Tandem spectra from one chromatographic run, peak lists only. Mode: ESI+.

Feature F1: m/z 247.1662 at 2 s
ms2 <- data.frame(mz_array = c(53.961, 83.058, 98.078, 107.061, 112.032, 119.061, 124.087, 125.089, 127.942, 141.944, 148.087, 149.089, 154.079, 165.111, 185.118, 189.111, 204.150, 206.100),
  intensity_array = c(4, 4, 4, 7, 5, 4, 100, 6, 4, 3, 22, 7, 3, 12, 4, 12, 4, 4))

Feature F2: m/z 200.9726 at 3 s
ms2 <- data.frame(mz_array = c(92.967, 96.938, 97.938, 97.954, 98.939, 107.048, 112.975, 113.945, 114.949, 115.951, 132.957, 137.964, 139.961, 141.935, 156.975, 160.947, 177.957, 198.904),
  intensity_array = c(13, 100, 24, 12, 12, 9, 11, 18, 68, 9, 22, 23, 10, 15, 12, 9, 10, 11))

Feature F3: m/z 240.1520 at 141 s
ms2 <- data.frame(mz_array = c(84.044, 86.097, 93.044, 95.061, 110.071, 111.074, 127.086, 136.099, 156.075, 166.061, 178.133, 190.130, 197.069, 197.128, 206.085, 223.155, 234.123, 235.120),
  intensity_array = c(12, 10, 10, 7, 100, 7, 5, 6, 8, 6, 16, 10, 7, 10, 6, 7, 7, 8))

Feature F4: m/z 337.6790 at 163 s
ms2 <- data.frame(mz_array = c(84.045, 107.050, 115.086, 119.049, 130.050, 136.076, 137.079, 143.118, 144.120, 147.076, 148.078, 171.112, 227.102, 233.128, 234.131, 244.129, 245.132, 261.123),
  intensity_array = c(6, 5, 5, 5, 57, 45, 5, 64, 6, 66, 4, 7, 25, 70, 8, 100, 11, 16))

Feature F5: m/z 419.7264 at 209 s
ms2 <- data.frame(mz_array = c(120.080, 127.087, 133.061, 155.082, 183.149, 213.087, 217.133, 218.136, 230.113, 231.117, 240.170, 245.128, 252.134, 302.149, 337.223, 365.217, 371.206, 399.202),
  intensity_array = c(10, 19, 11, 100, 62, 35, 62, 11, 85, 9, 17, 36, 32, 8, 45, 12, 8, 20))

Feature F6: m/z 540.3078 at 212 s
ms2 <- data.frame(mz_array = c(86.097, 141.102, 155.118, 183.112, 183.149, 187.108, 195.113, 200.139, 211.144, 215.139, 216.141, 229.154, 308.196, 326.206, 409.242, 425.276, 426.272, 537.302),
  intensity_array = c(11, 8, 11, 9, 25, 10, 12, 45, 20, 100, 11, 16, 10, 12, 9, 9, 8, 8))

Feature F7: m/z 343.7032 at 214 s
ms2 <- data.frame(mz_array = c(112.087, 120.081, 127.086, 140.082, 154.097, 155.082, 157.109, 169.109, 170.111, 186.135, 197.104, 214.130, 215.132, 217.134, 229.155, 274.154, 294.157, 311.183),
  intensity_array = c(57, 14, 30, 12, 15, 32, 17, 95, 10, 53, 44, 100, 12, 25, 31, 10, 10, 17))

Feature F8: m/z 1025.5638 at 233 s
ms2 <- data.frame(mz_array = c(245.115, 326.206, 342.181, 355.159, 373.170, 455.264, 472.290, 583.322, 584.325, 653.399, 682.387, 781.459, 782.461, 783.466, 827.428, 828.430, 829.434, 1025.563),
  intensity_array = c(5, 7, 12, 7, 8, 14, 6, 37, 12, 7, 5, 45, 17, 7, 100, 46, 12, 63))

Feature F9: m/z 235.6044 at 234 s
ms2 <- data.frame(mz_array = c(84.043, 84.080, 110.070, 112.074, 121.075, 140.050, 146.061, 160.099, 161.108, 166.053, 167.061, 168.063, 183.091, 185.070, 186.072, 196.090, 212.080, 213.065),
  intensity_array = c(10, 10, 7, 5, 4, 34, 6, 5, 4, 5, 100, 18, 4, 33, 7, 4, 6, 13))

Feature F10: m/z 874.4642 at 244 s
ms2 <- data.frame(mz_array = c(134.072, 211.144, 229.153, 234.124, 247.155, 275.150, 326.207, 402.213, 408.187, 485.285, 521.270, 549.265, 550.268, 600.348, 601.353, 759.401, 760.403, 874.464),
  intensity_array = c(17, 30, 14, 15, 27, 36, 30, 18, 52, 17, 30, 100, 27, 41, 21, 38, 15, 84))

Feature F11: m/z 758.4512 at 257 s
ms2 <- data.frame(mz_array = c(116.071, 134.072, 183.147, 211.143, 229.154, 247.154, 265.165, 275.149, 292.175, 326.206, 388.233, 405.260, 433.254, 434.252, 485.282, 600.347, 601.354, 758.448),
  intensity_array = c(27, 45, 58, 81, 79, 56, 33, 86, 51, 69, 33, 62, 100, 35, 49, 64, 25, 32))

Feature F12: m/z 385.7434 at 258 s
ms2 <- data.frame(mz_array = c(98.060, 120.081, 126.055, 132.101, 167.118, 169.133, 171.149, 195.112, 197.128, 199.143, 200.147, 217.133, 245.128, 279.170, 280.200, 294.180, 296.196, 298.211),
  intensity_array = c(9, 70, 15, 10, 10, 22, 71, 18, 24, 100, 8, 27, 11, 12, 13, 9, 11, 21))

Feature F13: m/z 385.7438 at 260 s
ms2 <- data.frame(mz_array = c(86.097, 98.060, 120.081, 126.055, 132.102, 167.117, 169.132, 171.149, 195.112, 197.128, 199.144, 217.133, 245.128, 279.169, 280.202, 294.181, 296.195, 298.211),
  intensity_array = c(10, 9, 85, 12, 12, 13, 22, 78, 16, 33, 100, 29, 10, 11, 12, 9, 14, 17))

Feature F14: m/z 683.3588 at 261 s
ms2 <- data.frame(mz_array = c(116.070, 133.061, 183.148, 211.143, 213.086, 215.138, 217.131, 229.153, 230.113, 231.115, 244.128, 263.138, 326.205, 329.182, 344.180, 355.185, 360.189, 473.273),
  intensity_array = c(7, 4, 12, 10, 17, 6, 5, 16, 100, 11, 5, 9, 10, 4, 4, 19, 9, 4))

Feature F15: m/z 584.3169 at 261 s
ms2 <- data.frame(mz_array = c(116.070, 164.046, 183.149, 184.150, 211.143, 229.154, 230.159, 231.124, 232.125, 259.118, 260.121, 263.137, 326.206, 356.169, 360.191, 369.239, 551.243, 558.016),
  intensity_array = c(12, 7, 46, 7, 45, 19, 8, 100, 16, 40, 8, 11, 20, 9, 12, 8, 9, 7))

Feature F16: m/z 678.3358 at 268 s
ms2 <- data.frame(mz_array = c(116.070, 183.149, 184.151, 211.143, 229.154, 233.127, 240.052, 244.127, 258.061, 261.124, 325.139, 326.144, 326.207, 327.208, 353.135, 354.136, 450.186, 678.334),
  intensity_array = c(15, 50, 6, 62, 17, 14, 9, 7, 19, 8, 100, 14, 26, 9, 56, 12, 9, 7))

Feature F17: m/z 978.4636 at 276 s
ms2 <- data.frame(mz_array = c(186.086, 252.133, 253.138, 269.125, 281.149, 349.148, 352.186, 353.188, 366.176, 367.176, 466.227, 467.230, 513.239, 700.327, 717.351, 718.359, 903.430, 904.433),
  intensity_array = c(17, 72, 12, 14, 65, 16, 100, 17, 50, 13, 52, 11, 15, 20, 40, 19, 24, 16))

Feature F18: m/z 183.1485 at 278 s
ms2 <- data.frame(mz_array = c(91.057, 98.015, 110.071, 113.120, 115.053, 116.049, 117.058, 122.083, 130.066, 136.106, 141.042, 141.068, 155.062, 155.119, 167.061, 168.082, 169.080, 170.084),
  intensity_array = c(43, 41, 66, 46, 60, 85, 45, 67, 76, 43, 46, 65, 62, 44, 54, 60, 52, 100))

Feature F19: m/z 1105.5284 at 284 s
ms2 <- data.frame(mz_array = c(195.095, 213.087, 217.141, 229.152, 230.113, 244.128, 326.206, 461.271, 473.283, 511.281, 560.743, 790.171, 1061.541, 1083.534, 1084.544, 1085.544, 1101.540, 1105.529),
  intensity_array = c(2, 3, 2, 5, 6, 2, 3, 3, 2, 2, 2, 3, 2, 2, 6, 3, 2, 100))

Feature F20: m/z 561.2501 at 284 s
ms2 <- data.frame(mz_array = c(86.095, 102.054, 116.072, 129.100, 183.149, 229.154, 230.156, 249.097, 261.137, 326.201, 394.194, 441.213, 511.714, 514.241, 525.261, 525.760, 547.258, 561.246),
  intensity_array = c(32, 34, 32, 32, 41, 47, 51, 42, 37, 33, 45, 40, 33, 33, 48, 36, 36, 100))

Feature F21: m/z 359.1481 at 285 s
ms2 <- data.frame(mz_array = c(86.096, 91.055, 92.058, 105.034, 107.049, 110.072, 111.040, 120.083, 130.072, 178.133, 199.094, 215.121, 219.102, 238.096, 247.121, 252.146, 296.105, 357.260),
  intensity_array = c(7, 100, 10, 20, 16, 7, 8, 14, 9, 10, 7, 7, 7, 9, 11, 8, 7, 8))

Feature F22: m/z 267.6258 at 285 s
ms2 <- data.frame(mz_array = c(83.061, 110.071, 110.091, 111.076, 130.084, 140.051, 167.059, 168.065, 178.133, 179.138, 185.070, 186.073, 195.055, 209.102, 212.082, 213.067, 227.115, 262.137),
  intensity_array = c(5, 41, 6, 6, 5, 13, 100, 9, 8, 4, 72, 10, 11, 5, 6, 8, 8, 7))

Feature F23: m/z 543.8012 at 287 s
ms2 <- data.frame(mz_array = c(116.070, 120.056, 155.080, 183.148, 213.086, 229.153, 233.138, 234.144, 245.126, 252.075, 255.109, 261.134, 268.106, 283.106, 312.155, 353.228, 358.186, 386.180),
  intensity_array = c(100, 44, 31, 32, 32, 89, 68, 18, 24, 26, 22, 44, 23, 20, 19, 56, 37, 19))

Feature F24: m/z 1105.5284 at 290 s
ms2 <- data.frame(mz_array = c(84.048, 213.084, 229.159, 253.254, 326.208, 458.208, 502.776, 640.318, 705.858, 786.711, 820.370, 941.581, 1036.511, 1083.514, 1084.557, 1085.553, 1103.593, 1105.526),
  intensity_array = c(4, 3, 4, 3, 10, 3, 3, 3, 4, 3, 3, 3, 3, 3, 3, 3, 3, 100))

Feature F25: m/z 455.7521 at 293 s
ms2 <- data.frame(mz_array = c(110.071, 129.065, 155.091, 159.093, 179.090, 197.103, 225.097, 256.229, 258.107, 262.081, 265.108, 266.163, 266.210, 325.157, 353.154, 370.180, 408.189, 454.181),
  intensity_array = c(100, 23, 29, 19, 28, 24, 46, 26, 33, 21, 33, 25, 33, 28, 20, 25, 18, 18))

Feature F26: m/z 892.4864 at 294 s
ms2 <- data.frame(mz_array = c(110.071, 120.076, 179.091, 183.146, 225.096, 229.152, 244.130, 326.206, 344.183, 353.155, 360.185, 383.218, 394.179, 481.215, 609.267, 618.359, 875.452, 892.485),
  intensity_array = c(18, 10, 9, 12, 11, 15, 9, 15, 9, 10, 11, 10, 18, 18, 20, 10, 10, 100))

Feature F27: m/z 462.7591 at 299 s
ms2 <- data.frame(mz_array = c(110.072, 119.087, 120.080, 129.070, 129.102, 144.067, 155.091, 167.094, 225.098, 239.098, 253.128, 255.094, 256.231, 266.122, 266.210, 271.142, 284.219, 391.170),
  intensity_array = c(100, 28, 27, 29, 39, 36, 33, 25, 38, 27, 26, 48, 30, 25, 57, 48, 24, 36))

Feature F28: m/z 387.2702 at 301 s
ms2 <- data.frame(mz_array = c(81.050, 110.074, 120.082, 129.102, 138.056, 152.056, 158.057, 169.076, 203.100, 205.135, 209.092, 228.141, 230.136, 266.130, 280.141, 332.165, 341.219, 387.269),
  intensity_array = c(6, 7, 12, 15, 7, 9, 9, 6, 6, 7, 8, 7, 6, 6, 6, 6, 6, 100))

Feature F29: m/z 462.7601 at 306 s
ms2 <- data.frame(mz_array = c(110.071, 155.091, 179.093, 197.102, 225.097, 257.124, 258.105, 266.125, 270.242, 280.225, 325.160, 335.145, 337.248, 353.155, 370.180, 377.157, 412.192, 453.222),
  intensity_array = c(100, 32, 19, 28, 37, 32, 18, 19, 22, 42, 41, 23, 18, 40, 20, 19, 21, 16))

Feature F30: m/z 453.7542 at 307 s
ms2 <- data.frame(mz_array = c(110.071, 129.099, 150.067, 155.092, 179.092, 193.107, 207.087, 240.096, 257.126, 258.109, 280.225, 281.229, 298.240, 307.152, 309.253, 335.145, 412.194, 436.192),
  intensity_array = c(100, 18, 17, 20, 47, 17, 33, 32, 31, 18, 34, 15, 16, 21, 19, 28, 16, 29))

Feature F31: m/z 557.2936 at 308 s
ms2 <- data.frame(mz_array = c(110.070, 169.076, 170.116, 213.062, 263.138, 264.111, 264.137, 280.143, 281.149, 292.107, 295.164, 296.160, 301.071, 302.081, 308.137, 360.190, 361.192, 383.165),
  intensity_array = c(15, 14, 16, 12, 100, 23, 27, 85, 17, 18, 36, 15, 21, 20, 22, 87, 27, 12))

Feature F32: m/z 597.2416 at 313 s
ms2 <- data.frame(mz_array = c(120.081, 137.008, 155.010, 173.020, 190.067, 197.194, 211.034, 215.138, 217.115, 229.047, 233.213, 234.976, 247.054, 271.226, 272.228, 273.233, 324.130, 351.184),
  intensity_array = c(3, 2, 21, 3, 2, 4, 4, 4, 3, 7, 2, 4, 2, 100, 17, 3, 2, 2))

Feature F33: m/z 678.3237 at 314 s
ms2 <- data.frame(mz_array = c(116.069, 129.102, 183.149, 184.156, 211.143, 212.147, 229.154, 240.040, 258.051, 325.128, 325.175, 326.133, 326.207, 327.133, 327.210, 353.122, 354.128, 450.175),
  intensity_array = c(16, 8, 66, 8, 67, 12, 16, 15, 26, 100, 7, 26, 32, 8, 10, 63, 15, 18))

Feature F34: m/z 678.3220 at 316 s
ms2 <- data.frame(mz_array = c(116.070, 183.148, 184.153, 211.143, 212.144, 229.154, 240.042, 258.049, 325.127, 326.132, 326.206, 327.209, 353.123, 354.127, 450.177, 451.179, 563.257, 622.026),
  intensity_array = c(19, 66, 10, 61, 16, 6, 12, 32, 100, 17, 23, 6, 54, 16, 23, 8, 10, 7))

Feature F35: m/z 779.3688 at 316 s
ms2 <- data.frame(mz_array = c(148.062, 167.057, 217.138, 217.159, 226.117, 227.121, 229.158, 280.144, 281.145, 308.138, 309.141, 355.159, 356.163, 373.173, 375.187, 472.236, 473.246, 622.023),
  intensity_array = c(2, 3, 3, 3, 10, 3, 3, 55, 12, 100, 22, 6, 3, 3, 3, 15, 6, 2))

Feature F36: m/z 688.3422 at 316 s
ms2 <- data.frame(mz_array = c(84.041, 116.072, 183.148, 184.147, 211.143, 212.148, 213.121, 229.154, 230.107, 326.207, 335.149, 336.150, 337.155, 347.162, 363.142, 364.144, 460.191, 622.021),
  intensity_array = c(15, 20, 40, 14, 44, 13, 10, 16, 10, 30, 100, 33, 10, 16, 62, 12, 14, 10))

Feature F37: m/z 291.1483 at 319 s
ms2 <- data.frame(mz_array = c(84.081, 93.071, 95.057, 99.092, 105.035, 117.997, 120.081, 133.073, 136.935, 156.081, 183.091, 197.108, 199.089, 200.091, 226.116, 275.142, 289.135, 291.147),
  intensity_array = c(10, 10, 16, 10, 15, 11, 11, 13, 10, 13, 11, 28, 20, 11, 10, 11, 10, 100))

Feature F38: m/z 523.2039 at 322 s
ms2 <- data.frame(mz_array = c(86.096, 98.983, 109.101, 110.070, 120.077, 129.105, 155.009, 173.024, 215.200, 234.975, 252.076, 271.225, 272.229, 273.231, 280.145, 291.000, 309.019, 452.768),
  intensity_array = c(5, 8, 4, 3, 3, 5, 22, 4, 5, 22, 4, 100, 25, 7, 4, 10, 4, 3))

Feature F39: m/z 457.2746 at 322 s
ms2 <- data.frame(mz_array = c(86.094, 110.072, 129.066, 129.100, 152.099, 153.105, 167.058, 185.072, 186.075, 195.056, 213.062, 280.143, 281.150, 296.106, 303.228, 308.140, 339.754, 457.277),
  intensity_array = c(9, 13, 10, 13, 10, 9, 25, 27, 10, 10, 17, 43, 11, 12, 9, 10, 10, 100))

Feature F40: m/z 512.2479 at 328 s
ms2 <- data.frame(mz_array = c(108.085, 110.070, 130.089, 133.065, 140.070, 167.060, 185.070, 195.053, 196.059, 212.082, 213.065, 256.139, 262.133, 280.144, 281.147, 308.139, 309.139, 314.123),
  intensity_array = c(5, 5, 5, 3, 3, 5, 8, 6, 3, 15, 7, 4, 4, 100, 23, 32, 4, 4))

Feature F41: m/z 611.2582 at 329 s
ms2 <- data.frame(mz_array = c(84.044, 98.982, 105.036, 110.073, 136.997, 155.011, 173.019, 229.045, 234.978, 247.053, 285.241, 286.243, 287.249, 291.001, 309.015, 326.203, 383.053, 421.230),
  intensity_array = c(4, 5, 4, 5, 4, 17, 5, 14, 8, 5, 100, 20, 4, 4, 4, 4, 4, 6))

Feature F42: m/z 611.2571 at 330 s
ms2 <- data.frame(mz_array = c(98.986, 101.075, 120.078, 155.010, 173.023, 194.117, 211.036, 229.213, 234.977, 247.060, 259.152, 285.241, 286.245, 314.185, 444.051, 459.736, 500.818, 567.770),
  intensity_array = c(10, 5, 5, 24, 7, 5, 6, 6, 7, 4, 4, 100, 34, 4, 5, 4, 4, 4))

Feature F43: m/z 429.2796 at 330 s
ms2 <- data.frame(mz_array = c(84.081, 110.070, 120.082, 125.111, 129.101, 144.138, 146.059, 155.080, 156.012, 156.099, 165.119, 190.166, 221.092, 297.079, 334.669, 387.233, 388.234, 429.280),
  intensity_array = c(10, 6, 8, 6, 12, 6, 8, 5, 6, 7, 6, 6, 6, 6, 6, 11, 9, 100))

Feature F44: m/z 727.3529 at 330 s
ms2 <- data.frame(mz_array = c(116.070, 158.104, 183.148, 211.144, 212.150, 229.155, 279.085, 289.072, 307.080, 326.207, 374.159, 374.214, 375.162, 376.168, 402.154, 403.158, 499.203, 500.210),
  intensity_array = c(12, 6, 52, 54, 8, 14, 6, 9, 23, 26, 100, 8, 27, 7, 46, 12, 10, 9))

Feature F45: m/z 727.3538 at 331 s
ms2 <- data.frame(mz_array = c(116.070, 183.148, 184.149, 211.144, 229.153, 261.078, 279.089, 307.084, 326.207, 327.209, 374.160, 374.211, 375.163, 376.176, 402.154, 403.157, 499.204, 500.209),
  intensity_array = c(13, 38, 6, 47, 15, 4, 5, 8, 33, 5, 100, 4, 18, 4, 46, 11, 15, 5))

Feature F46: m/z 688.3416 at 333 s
ms2 <- data.frame(mz_array = c(116.071, 183.149, 184.155, 211.143, 212.149, 229.156, 250.059, 251.064, 268.070, 326.206, 327.210, 335.149, 336.151, 363.144, 364.147, 460.196, 461.193, 573.279),
  intensity_array = c(16, 72, 9, 63, 9, 12, 12, 4, 24, 23, 4, 100, 25, 63, 12, 15, 6, 4))

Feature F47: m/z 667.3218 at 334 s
ms2 <- data.frame(mz_array = c(175.118, 185.068, 195.056, 213.064, 215.139, 229.154, 263.137, 264.112, 265.115, 266.118, 292.108, 293.109, 294.111, 300.136, 317.113, 437.191, 439.179, 622.023),
  intensity_array = c(3, 3, 6, 7, 3, 3, 4, 100, 18, 6, 93, 12, 4, 2, 3, 2, 2, 10))

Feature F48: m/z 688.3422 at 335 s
ms2 <- data.frame(mz_array = c(116.071, 183.149, 184.153, 211.143, 212.148, 229.154, 250.059, 268.071, 269.072, 326.206, 327.209, 335.149, 336.152, 337.156, 363.144, 364.147, 460.199, 573.275),
  intensity_array = c(19, 60, 11, 70, 10, 15, 12, 26, 4, 34, 4, 100, 21, 4, 67, 14, 14, 6))

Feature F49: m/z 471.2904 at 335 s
ms2 <- data.frame(mz_array = c(84.082, 87.941, 99.043, 102.056, 110.073, 137.075, 152.143, 161.130, 176.171, 184.051, 203.054, 219.058, 259.149, 261.124, 294.178, 379.174, 455.263, 471.290),
  intensity_array = c(13, 13, 11, 11, 24, 11, 11, 12, 10, 11, 12, 11, 12, 13, 11, 11, 11, 100))

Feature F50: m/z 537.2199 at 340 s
ms2 <- data.frame(mz_array = c(85.103, 95.087, 98.983, 116.067, 138.136, 155.011, 173.019, 198.061, 212.205, 234.979, 235.977, 266.964, 285.242, 286.243, 287.246, 291.002, 309.012, 397.041),
  intensity_array = c(4, 7, 4, 4, 4, 16, 8, 4, 4, 25, 4, 5, 100, 35, 5, 5, 5, 4))

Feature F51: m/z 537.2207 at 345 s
ms2 <- data.frame(mz_array = c(120.087, 155.013, 166.086, 195.093, 203.111, 215.102, 229.154, 234.976, 241.083, 263.152, 285.241, 286.240, 291.003, 343.151, 375.156, 378.188, 412.784, 505.146),
  intensity_array = c(7, 12, 7, 6, 7, 7, 9, 23, 7, 9, 100, 12, 11, 7, 8, 6, 6, 7))

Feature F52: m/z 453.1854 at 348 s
ms2 <- data.frame(mz_array = c(110.071, 111.075, 119.061, 120.080, 137.080, 143.121, 153.052, 199.111, 212.046, 235.117, 272.163, 282.133, 296.864, 359.114, 409.174, 410.178, 436.215, 453.184),
  intensity_array = c(14, 12, 15, 16, 15, 12, 12, 13, 13, 12, 13, 23, 14, 17, 31, 16, 13, 100))

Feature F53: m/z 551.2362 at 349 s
ms2 <- data.frame(mz_array = c(84.082, 85.103, 98.982, 111.118, 123.116, 151.147, 155.010, 229.154, 234.975, 243.230, 280.146, 290.998, 299.257, 300.260, 301.265, 313.202, 319.048, 327.022),
  intensity_array = c(3, 3, 4, 7, 4, 3, 11, 5, 7, 8, 10, 4, 100, 19, 5, 3, 3, 3))

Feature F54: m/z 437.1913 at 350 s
ms2 <- data.frame(mz_array = c(86.101, 98.061, 106.069, 119.018, 157.099, 161.135, 170.114, 176.071, 216.138, 235.175, 254.169, 266.269, 303.121, 304.118, 324.701, 327.227, 352.702, 437.191),
  intensity_array = c(8, 6, 6, 7, 6, 9, 7, 6, 7, 6, 10, 8, 30, 6, 6, 6, 7, 100))

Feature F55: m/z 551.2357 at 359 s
ms2 <- data.frame(mz_array = c(95.085, 98.984, 109.100, 123.116, 125.098, 137.003, 155.010, 156.013, 173.018, 216.966, 234.976, 243.230, 291.001, 291.997, 299.257, 300.259, 301.262, 435.243),
  intensity_array = c(3, 8, 4, 3, 3, 3, 17, 3, 6, 3, 15, 6, 8, 3, 100, 22, 5, 3))

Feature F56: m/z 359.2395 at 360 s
ms2 <- data.frame(mz_array = c(98.060, 133.066, 140.048, 167.060, 168.062, 185.070, 185.112, 186.072, 195.055, 213.064, 223.074, 298.131, 311.094, 314.127, 315.128, 316.132, 357.258, 359.240),
  intensity_array = c(2, 2, 4, 26, 5, 31, 4, 7, 7, 11, 3, 2, 3, 19, 4, 2, 3, 100))

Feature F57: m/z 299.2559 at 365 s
ms2 <- data.frame(mz_array = c(84.082, 91.050, 93.072, 114.125, 120.065, 133.081, 136.074, 137.100, 178.126, 184.029, 204.149, 207.085, 215.145, 220.119, 257.243, 259.124, 279.049, 284.294),
  intensity_array = c(70, 48, 60, 49, 46, 57, 48, 54, 50, 47, 48, 48, 52, 52, 47, 60, 55, 100))

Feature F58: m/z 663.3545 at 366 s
ms2 <- data.frame(mz_array = c(112.089, 116.076, 186.133, 196.071, 263.139, 330.992, 349.003, 359.220, 415.271, 437.186, 445.258, 523.474, 597.029, 599.956, 622.023, 641.007, 641.495, 663.353),
  intensity_array = c(4, 4, 4, 4, 5, 4, 5, 4, 4, 9, 4, 5, 4, 4, 14, 4, 4, 100))

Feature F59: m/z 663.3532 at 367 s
ms2 <- data.frame(mz_array = c(120.083, 136.076, 172.962, 209.204, 212.153, 245.128, 251.025, 333.949, 339.201, 340.164, 437.193, 451.171, 512.738, 523.468, 548.740, 622.021, 627.954, 663.354),
  intensity_array = c(4, 3, 3, 3, 4, 3, 3, 4, 3, 3, 10, 4, 4, 5, 4, 23, 3, 100))

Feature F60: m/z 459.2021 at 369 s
ms2 <- data.frame(mz_array = c(105.068, 119.090, 120.080, 135.081, 163.087, 166.091, 167.062, 195.086, 213.067, 248.118, 249.114, 266.127, 267.134, 294.115, 336.672, 348.203, 377.168, 413.163),
  intensity_array = c(11, 8, 8, 8, 10, 8, 15, 9, 18, 10, 9, 100, 27, 11, 8, 8, 8, 8))

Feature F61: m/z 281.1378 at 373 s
ms2 <- data.frame(mz_array = c(58.025, 77.025, 105.070, 115.093, 120.081, 123.085, 133.064, 134.067, 137.105, 149.023, 152.057, 156.143, 165.075, 169.099, 181.064, 208.895, 213.891, 238.147),
  intensity_array = c(19, 19, 35, 25, 19, 29, 100, 18, 22, 62, 29, 19, 19, 20, 31, 18, 27, 21))

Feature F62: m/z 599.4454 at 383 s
ms2 <- data.frame(mz_array = c(91.051, 116.066, 128.113, 146.997, 183.073, 212.110, 278.117, 309.209, 310.171, 311.217, 312.218, 333.082, 333.196, 507.262, 529.157, 542.282, 558.010, 586.243),
  intensity_array = c(10, 10, 9, 11, 9, 9, 10, 9, 12, 100, 39, 9, 14, 10, 9, 9, 12, 9))

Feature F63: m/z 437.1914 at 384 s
ms2 <- data.frame(mz_array = c(165.022, 182.050, 183.150, 187.163, 197.111, 205.128, 227.071, 237.124, 246.052, 256.036, 280.142, 285.142, 297.100, 306.065, 351.024, 371.239, 435.319, 437.191),
  intensity_array = c(10, 11, 11, 12, 9, 9, 9, 10, 10, 10, 9, 10, 10, 10, 9, 12, 9, 100))

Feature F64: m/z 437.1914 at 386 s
ms2 <- data.frame(mz_array = c(107.086, 120.076, 149.060, 174.132, 175.110, 183.147, 192.056, 194.951, 197.122, 211.039, 211.132, 269.105, 280.170, 298.799, 335.168, 372.258, 380.949, 437.192),
  intensity_array = c(11, 10, 10, 10, 10, 16, 9, 8, 8, 9, 9, 10, 8, 8, 9, 9, 9, 100))

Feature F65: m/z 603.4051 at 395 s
ms2 <- data.frame(mz_array = c(121.025, 136.074, 148.018, 155.082, 162.055, 181.094, 203.100, 211.129, 239.065, 244.132, 264.123, 303.140, 337.972, 343.092, 352.120, 523.215, 562.369, 603.405),
  intensity_array = c(10, 11, 11, 10, 10, 10, 11, 14, 11, 10, 10, 11, 10, 10, 11, 10, 14, 100))

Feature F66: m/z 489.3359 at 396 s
ms2 <- data.frame(mz_array = c(105.075, 130.051, 131.082, 145.102, 148.057, 182.050, 184.974, 195.982, 202.862, 203.145, 240.102, 297.100, 344.179, 363.194, 368.113, 434.134, 445.233, 489.338),
  intensity_array = c(12, 13, 11, 12, 11, 11, 12, 15, 11, 12, 12, 11, 12, 13, 11, 11, 11, 100))

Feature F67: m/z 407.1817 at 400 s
ms2 <- data.frame(mz_array = c(84.956, 105.075, 117.080, 129.069, 130.085, 132.078, 199.117, 214.123, 216.012, 238.160, 262.037, 278.137, 293.258, 296.150, 297.150, 299.187, 331.196, 407.182),
  intensity_array = c(11, 13, 12, 10, 10, 16, 13, 11, 11, 11, 10, 13, 11, 18, 20, 11, 17, 100))

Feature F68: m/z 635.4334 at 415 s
ms2 <- data.frame(mz_array = c(133.088, 137.128, 161.095, 217.139, 227.125, 299.039, 314.122, 325.207, 333.249, 343.208, 365.136, 366.141, 391.236, 431.070, 467.229, 479.128, 523.466, 635.430),
  intensity_array = c(5, 5, 5, 5, 4, 4, 4, 5, 4, 4, 13, 5, 4, 4, 4, 4, 5, 100))

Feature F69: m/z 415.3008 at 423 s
ms2 <- data.frame(mz_array = c(86.096, 88.073, 103.059, 106.051, 120.065, 125.100, 130.057, 150.027, 161.073, 170.918, 171.009, 183.001, 201.136, 211.138, 237.075, 291.189, 301.141, 415.303),
  intensity_array = c(8, 7, 6, 6, 5, 5, 5, 5, 5, 5, 6, 6, 5, 5, 5, 6, 7, 100))

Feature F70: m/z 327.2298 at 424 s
ms2 <- data.frame(mz_array = c(65.946, 115.057, 119.089, 121.091, 127.089, 143.086, 159.111, 175.109, 176.987, 196.110, 207.002, 215.093, 254.087, 293.170, 293.248, 311.159, 325.217, 327.228),
  intensity_array = c(9, 7, 8, 8, 7, 8, 7, 7, 7, 7, 7, 8, 7, 8, 7, 7, 16, 100))

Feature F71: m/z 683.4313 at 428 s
ms2 <- data.frame(mz_array = c(162.904, 177.111, 198.856, 199.092, 215.125, 268.043, 301.135, 385.175, 405.259, 406.254, 412.715, 472.252, 498.086, 510.446, 545.458, 641.350, 644.157, 683.431),
  intensity_array = c(4, 4, 4, 4, 4, 4, 5, 4, 5, 5, 4, 4, 4, 4, 6, 4, 4, 100))

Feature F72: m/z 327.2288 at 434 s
ms2 <- data.frame(mz_array = c(86.061, 111.079, 130.998, 172.046, 175.154, 185.128, 197.125, 206.111, 209.164, 210.154, 227.116, 227.886, 239.112, 262.124, 268.180, 274.078, 325.217, 327.227),
  intensity_array = c(7, 6, 6, 6, 6, 6, 6, 6, 6, 7, 7, 6, 6, 6, 7, 6, 7, 100))

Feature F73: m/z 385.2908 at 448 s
ms2 <- data.frame(mz_array = c(101.023, 112.086, 118.083, 124.993, 137.138, 153.015, 166.047, 174.041, 187.968, 191.104, 205.190, 221.096, 263.148, 324.329, 327.226, 345.150, 383.437, 385.292),
  intensity_array = c(5, 5, 7, 5, 5, 6, 5, 5, 5, 5, 5, 6, 5, 5, 9, 5, 11, 100))

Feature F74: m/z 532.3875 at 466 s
ms2 <- data.frame(mz_array = c(79.063, 87.045, 90.060, 99.084, 108.084, 115.080, 117.095, 153.138, 157.126, 159.141, 175.133, 202.019, 233.178, 321.247, 367.110, 403.819, 421.256, 532.384),
  intensity_array = c(18, 29, 21, 40, 20, 18, 32, 21, 18, 17, 19, 20, 26, 20, 19, 20, 30, 100))

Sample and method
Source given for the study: environmental samples
MS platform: maXis
Preparation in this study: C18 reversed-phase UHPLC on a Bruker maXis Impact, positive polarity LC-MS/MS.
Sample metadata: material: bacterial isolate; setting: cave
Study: Cave Bacteria Metabolic Profiling
